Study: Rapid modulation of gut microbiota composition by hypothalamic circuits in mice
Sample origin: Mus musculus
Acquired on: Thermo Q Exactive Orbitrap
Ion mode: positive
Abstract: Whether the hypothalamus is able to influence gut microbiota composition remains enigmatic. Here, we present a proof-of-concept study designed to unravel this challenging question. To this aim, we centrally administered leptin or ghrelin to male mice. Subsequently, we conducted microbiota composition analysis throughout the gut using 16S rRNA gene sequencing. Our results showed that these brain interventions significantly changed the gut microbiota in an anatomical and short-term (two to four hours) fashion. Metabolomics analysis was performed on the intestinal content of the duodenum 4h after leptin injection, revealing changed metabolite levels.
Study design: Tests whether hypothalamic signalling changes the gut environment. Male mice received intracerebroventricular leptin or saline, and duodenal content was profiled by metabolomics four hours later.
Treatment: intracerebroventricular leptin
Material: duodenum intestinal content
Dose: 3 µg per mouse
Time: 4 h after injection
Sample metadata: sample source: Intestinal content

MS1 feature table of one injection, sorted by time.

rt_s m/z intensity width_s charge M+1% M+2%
465 508.3395 8.0e5 19 - - -
465 376.2225 7.6e5 13 - - -
465 218.1300 5.5e5 13 - - -
465 83.0808 4.4e5 66 - - -
465 219.1362 2.9e5 13 - - -
465 232.1674 2.1e5 13 - - -
465 141.1023 2.0e5 36 - - -
465 85.0277 1.7e5 20 - - -
465 102.1277 1.6e5 36 - - -
465 785.5878 1.5e5 29 - - -
465 218.2254 1.3e5 13 - - -
465 288.1801 1.3e5 16 - - -
465 218.1529 1.3e5 16 - - -
465 125.0709 1.2e5 75 - - -
465 124.1001 8.5e4 68 - - -
465 83.0711 8.0e4 95 - - -
465 126.0661 7.3e4 78 - - -
465 152.1070 7.2e4 65 - - -
465 81.0645 5.6e4 95 - - -
468 413.2754 1.3e6 13 - - -
468 188.1279 8.0e5 13 - - -
468 758.5690 7.5e5 46 1 42 -
468 449.2760 5.2e5 16 - - -
468 204.1229 3.5e5 16 - - -
468 130.1087 3.4e5 68 - - -
468 171.1491 3.2e5 65 - - -
468 348.1945 2.6e5 16 - - -
468 371.3261 2.0e5 16 - - -
468 101.0709 1.9e5 79 - - -
468 350.2070 1.8e5 49 - - -
468 447.2608 1.7e5 19 - - -
468 225.0980 1.6e5 72 - - -
468 145.1334 1.5e5 55 - - -
468 130.5332 1.3e5 29 - - -
468 416.2633 1.3e5 16 - - -
468 113.0709 1.1e5 68 - - -
468 357.3551 9.5e4 78 - - -
468 151.0965 9.0e4 62 - - -
468 92.0368 8.6e4 68 - - -
468 212.1492 8.4e4 52 - - -
468 114.0549 7.5e4 62 - - -
468 124.0869 7.5e4 62 - - -
468 109.0224 7.4e4 59 - - -
468 140.0817 7.3e4 88 - - -
468 134.0811 6.9e4 72 - - -
468 131.0925 6.4e4 55 - - -
468 109.0716 6.2e4 75 - - -
468 93.0447 6.1e4 95 - - -
468 120.1018 6.0e4 82 - - -
471 436.2627 9.9e5 10 - - -
471 110.0200 9.8e5 65 - - -
471 352.1649 6.2e5 10 - - -
471 498.3276 4.8e5 10 - - -
471 101.0597 4.7e5 16 - - -
471 360.1945 4.4e5 13 - - -
471 70.0652 4.0e5 20 - - -
471 485.2675 2.8e5 13 - - -
471 394.1792 2.1e5 13 - - -
471 201.1233 1.8e5 16 - - -
471 79.0416 1.6e5 85 - - -
471 459.2627 1.5e5 16 - - -
471 143.0816 1.3e5 68 - - -
471 150.0775 1.2e5 72 - - -
471 143.1178 8.3e4 26 - - -
471 153.1021 7.9e4 72 - - -
471 153.0657 7.9e4 49 - - -
471 117.0738 7.5e4 46 - - -
471 89.0791 7.4e4 46 - - -
471 111.0917 7.3e4 52 - - -
471 80.0369 7.0e4 75 - - -
471 68.0496 6.3e4 72 - - -
471 122.0845 6.2e4 82 - - -
471 141.0658 6.2e4 78 - - -
475 206.0446 1.0e6 10 - - -
475 104.0705 7.8e5 82 - - -
475 160.0797 7.4e5 16 - - -
475 67.0418 5.5e5 49 - - -
475 274.1758 3.7e5 16 - - -
475 343.2949 3.1e5 29 - - -
475 136.0755 1.7e5 16 - - -
475 427.2255 1.6e5 13 - - -
475 123.0854 8.5e4 62 - - -
475 178.1225 8.1e4 29 - - -
475 105.9534 5.7e4 29 - - -
478 182.9851 1.0e6 46 - - -
478 83.0631 1.0e6 33 - - -
478 493.2806 9.4e5 13 - - -
478 401.2754 8.6e5 13 - - -
478 425.2754 5.8e5 10 - - -
478 128.0818 5.3e5 13 - - -
478 141.1135 5.3e5 39 - - -
478 64.0160 4.2e5 36 - - -
478 138.0913 3.7e5 16 - - -
478 120.0807 3.4e5 19 - - -
478 105.0423 3.4e5 36 - - -
478 104.1069 2.4e5 72 - - -
478 79.9898 2.0e5 39 - - -
478 122.0270 1.9e5 46 - - -
478 96.0808 1.9e5 13 - - -
478 185.1285 1.8e5 10 - - -
478 82.0417 1.5e5 85 - - -
478 445.3006 1.4e5 29 - - -
478 145.1084 1.1e5 26 - - -
478 69.0448 1.0e5 55 - - -
478 110.5217 9.7e4 42 - - -
478 180.9896 7.5e4 36 - - -
478 117.0659 6.1e4 65 - - -
481 512.3443 6.4e5 10 - - -
481 155.0815 3.2e5 20 - - -
481 433.2458 1.6e5 23 - - -
481 152.0648 1.6e5 82 - - -
481 472.3125 9.3e4 26 - - -
481 83.0721 6.7e4 49 - - -
481 154.9902 5.8e4 17 - - -
481 83.0736 5.4e4 36 - - -
484 792.5884 3.1e5 17 1 53 -
484 152.0569 2.1e5 13 - - -
488 90.0655 1.5e6 10 - - -
488 413.2753 8.6e5 17 - - -
488 794.6050 5.2e5 13 1 42 -
488 544.3338 4.6e5 10 - - -
488 824.6146 3.5e5 13 - - -
488 92.0020 2.1e5 30 - - -
491 768.5520 3.9e5 17 - - -
491 798.5950 1.5e5 13 - - -
491 90.2887 9.3e4 13 - - -
491 822.6356 6.3e4 13 - - -
494 768.5883 1.4e6 10 1 43 -
494 217.1545 1.0e6 17 - - -
494 399.2598 5.6e5 17 - - -
494 387.2598 4.7e5 13 - - -
494 526.3139 4.6e5 26 - - -
494 770.5662 3.2e5 13 - - -
494 796.6190 2.6e5 13 - - -
494 87.3970 1.8e5 13 - - -
494 184.0647 1.1e5 17 - - -
498 175.1097 1.5e6 17 - - -
498 144.0807 1.0e6 10 - - -
498 360.2123 5.1e5 52 - - -
498 443.2859 2.6e5 13 - - -
501 772.5842 1.2e6 13 - - -
501 346.2332 8.3e5 10 - - -
501 116.1069 2.4e5 10 - - -
504 60.0810 1.7e6 20 - - -
504 215.1390 1.3e6 10 - - -
504 336.1915 5.0e5 30 - - -
508 530.2983 1.3e6 19 1 31 -
508 61.0399 1.1e6 36 - - -
508 104.0984 1.0e6 16 - - -
508 104.0970 7.4e5 19 - - -
508 290.1599 4.6e5 19 - - -
508 374.2284 2.2e5 22 - - -
511 139.1172 1.7e6 29 - - -
511 110.0199 8.7e5 42 - - -
511 442.2674 5.9e5 13 - - -
511 429.2708 4.5e5 32 - - -
511 477.2338 2.1e5 10 - - -
514 263.1388 1.3e6 16 - - -
514 373.2442 1.2e6 13 - - -
514 209.0919 1.1e6 9 - - -
514 417.2338 9.4e5 9 - - -
514 359.2282 9.0e5 26 - - -
514 463.2548 5.9e5 9 - - -
514 138.1219 5.8e5 9 - - -
514 67.0418 5.6e5 22 - - -
514 425.2756 3.6e5 19 - - -
514 61.0286 1.6e5 29 - - -
517 366.2020 1.7e6 16 - - -
517 240.1017 1.5e6 13 - - -
517 385.2445 1.3e6 16 - - -
517 74.0964 9.8e5 16 - - -
517 182.9851 8.3e5 29 - - -
517 132.1415 8.0e5 22 - - -
517 104.1228 2.8e5 26 - - -
517 456.2815 2.8e5 16 - - -
517 417.2708 2.2e5 16 - - -
517 197.0008 1.2e5 39 - - -
520 813.6833 1.2e6 10 1 60 -
520 144.9821 1.2e6 26 - - -
520 811.6690 7.6e5 10 - - -
520 146.9803 6.5e5 26 - - -
520 470.2967 4.9e5 10 - - -
520 88.1120 4.7e5 32 - - -
520 587.2818 4.2e5 16 1 41 -
520 116.1070 3.8e5 16 - - -
520 149.1365 3.6e5 10 - - -
520 70.0652 1.8e5 39 - - -
523 302.1495 1.2e6 13 - - -
523 300.1915 1.1e6 16 - - -
523 60.0447 5.3e5 65 - - -
523 759.6342 4.3e5 10 - - -
523 496.3125 3.5e5 13 - - -
523 231.1700 3.5e5 10 - - -
523 205.1192 3.0e5 29 - - -
523 195.1224 1.7e5 23 - - -
523 246.1333 1.5e5 19 - - -
523 79.9897 1.4e5 19 - - -
527 132.1091 1.2e6 29 - - -
527 731.6050 1.1e6 13 - - -
527 332.2176 1.1e6 16 - - -
